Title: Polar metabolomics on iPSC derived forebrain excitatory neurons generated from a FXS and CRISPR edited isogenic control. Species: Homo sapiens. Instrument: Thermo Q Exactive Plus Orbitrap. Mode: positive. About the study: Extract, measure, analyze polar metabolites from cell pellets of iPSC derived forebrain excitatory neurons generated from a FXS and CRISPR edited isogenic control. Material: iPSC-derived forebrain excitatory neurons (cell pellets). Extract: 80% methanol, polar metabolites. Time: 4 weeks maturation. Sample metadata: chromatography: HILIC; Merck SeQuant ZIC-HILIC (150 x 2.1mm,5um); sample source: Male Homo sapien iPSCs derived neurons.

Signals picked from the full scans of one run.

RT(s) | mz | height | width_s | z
701 | 159.100 | 3.2e4 | 105 | -
703 | 70.066 | 2.2e5 | 12 | -
703 | 133.097 | 2.2e5 | 20 | -
703 | 140.070 | 4.5e4 | 36 | -
703 | 228.196 | 2.8e4 | 25 | -
703 | 439.883 | 2.4e4 | 13 | -
703 | 143.049 | 2.4e4 | 68 | -
703 | 74.076 | 2.0e4 | 7 | -
703 | 118.074 | 2.0e4 | 20 | -
704 | 95.061 | 3.7e5 | 12 | 1
704 | 120.066 | 2.2e5 | 109 | -
704 | 118.083 | 7.8e4 | 60 | -
704 | 185.128 | 4.4e4 | 29 | -
704 | 82.066 | 2.7e4 | 15 | -
704 | 172.146 | 2.6e4 | 10 | -
704 | 123.092 | 2.4e4 | 29 | -
704 | 139.098 | 2.3e4 | 20 | -
704 | 235.080 | 2.2e4 | 7 | -
704 | 192.102 | 2.0e4 | 29 | -
704 | 118.098 | 1.9e4 | 16 | -
706 | 100.112 | 4.3e5 | 7 | -
706 | 124.041 | 9.0e4 | 22 | -
706 | 120.091 | 6.0e4 | 64 | -
706 | 164.107 | 2.4e4 | 9 | -
706 | 140.021 | 2.1e4 | 20 | -
706 | 183.169 | 2.1e4 | 15 | -
707 | 70.066 | 2.4e5 | 49 | -
707 | 157.108 | 7.1e4 | 26 | -
707 | 402.840 | 3.7e4 | 67 | -
707 | 104.111 | 3.1e4 | 12 | -
707 | 154.098 | 2.0e4 | 15 | -
707 | 158.137 | 1.8e4 | 7 | -
709 | 480.830 | 5.1e4 | 13 | -
709 | 131.082 | 2.6e4 | 113 | -
709 | 278.881 | 2.3e4 | 22 | -
710 | 401.898 | 2.1e4 | 42 | -
710 | 126.103 | 2.1e4 | 9 | -
710 | 260.011 | 1.9e4 | 12 | -
712 | 369.249 | 5.3e4 | 22 | -
712 | 129.139 | 2.7e4 | 29 | -
712 | 197.129 | 2.6e4 | 35 | -
712 | 286.238 | 2.4e4 | 30 | -
712 | 189.135 | 2.3e4 | 10 | -
713 | 376.848 | 4.1e4 | 83 | -
713 | 395.893 | 3.7e4 | 77 | -
713 | 118.092 | 3.6e4 | 26 | -
715 | 236.995 | 2.9e4 | 46 | -
715 | 360.871 | 2.4e4 | 13 | -
715 | 85.051 | 2.3e4 | 20 | -
715 | 212.109 | 2.3e4 | 16 | -
715 | 203.107 | 2.2e4 | 12 | -
715 | 136.112 | 2.0e4 | 9 | -
716 | 114.092 | 4.3e5 | 10 | -
716 | 297.916 | 7.9e4 | 87 | -
716 | 179.154 | 4.5e4 | 77 | -
716 | 140.070 | 3.8e4 | 36 | -
716 | 204.008 | 2.7e4 | 28 | -
716 | 132.056 | 2.3e4 | 9 | -
716 | 357.249 | 2.3e4 | 13 | -
717 | 319.898 | 4.2e4 | 78 | -
717 | 205.004 | 3.6e4 | 83 | -
717 | 238.144 | 2.4e4 | 20 | -
717 | 236.128 | 2.2e4 | 32 | -
717 | 265.139 | 2.2e4 | 10 | -
717 | 240.108 | 2.1e4 | 15 | -
719 | 382.853 | 2.2e4 | 31 | -
719 | 96.958 | 2.2e4 | 20 | -
719 | 240.171 | 1.9e4 | 20 | -
719 | 180.904 | 1.9e4 | 12 | -
720 | 104.037 | 3.0e4 | 22 | -
720 | 340.267 | 3.0e4 | 46 | -
720 | 256.890 | 2.7e4 | 83 | -
720 | 267.173 | 2.2e4 | 12 | -
720 | 188.107 | 2.1e4 | 23 | -
722 | 281.939 | 5.5e4 | 80 | -
722 | 161.128 | 3.5e4 | 17 | -
722 | 405.009 | 3.3e4 | 9 | -
722 | 108.081 | 2.3e4 | 20 | -
723 | 114.092 | 4.6e5 | 15 | -
723 | 95.061 | 3.9e5 | 10 | -
723 | 190.134 | 1.9e4 | 19 | -
726 | 354.035 | 4.6e4 | 87 | -
726 | 177.958 | 3.5e4 | 128 | -
726 | 373.322 | 2.9e4 | 70 | -
726 | 496.808 | 2.7e4 | 39 | -
726 | 285.181 | 2.2e4 | 15 | -
728 | 100.112 | 4.2e5 | 20 | -
728 | 293.945 | 3.3e4 | 83 | -
728 | 157.029 | 3.2e4 | 130 | -
728 | 299.949 | 2.6e4 | 78 | -
728 | 322.965 | 2.6e4 | 38 | -
728 | 129.139 | 2.2e4 | 16 | -
728 | 252.159 | 2.1e4 | 9 | -
728 | 179.118 | 1.9e4 | 17 | -
729 | 156.042 | 5.6e4 | 71 | -
729 | 118.083 | 5.0e4 | 7 | -
729 | 182.085 | 3.2e4 | 30 | -
729 | 140.021 | 3.0e4 | 22 | -
729 | 198.087 | 3.0e4 | 46 | -
729 | 278.248 | 1.8e4 | 12 | -
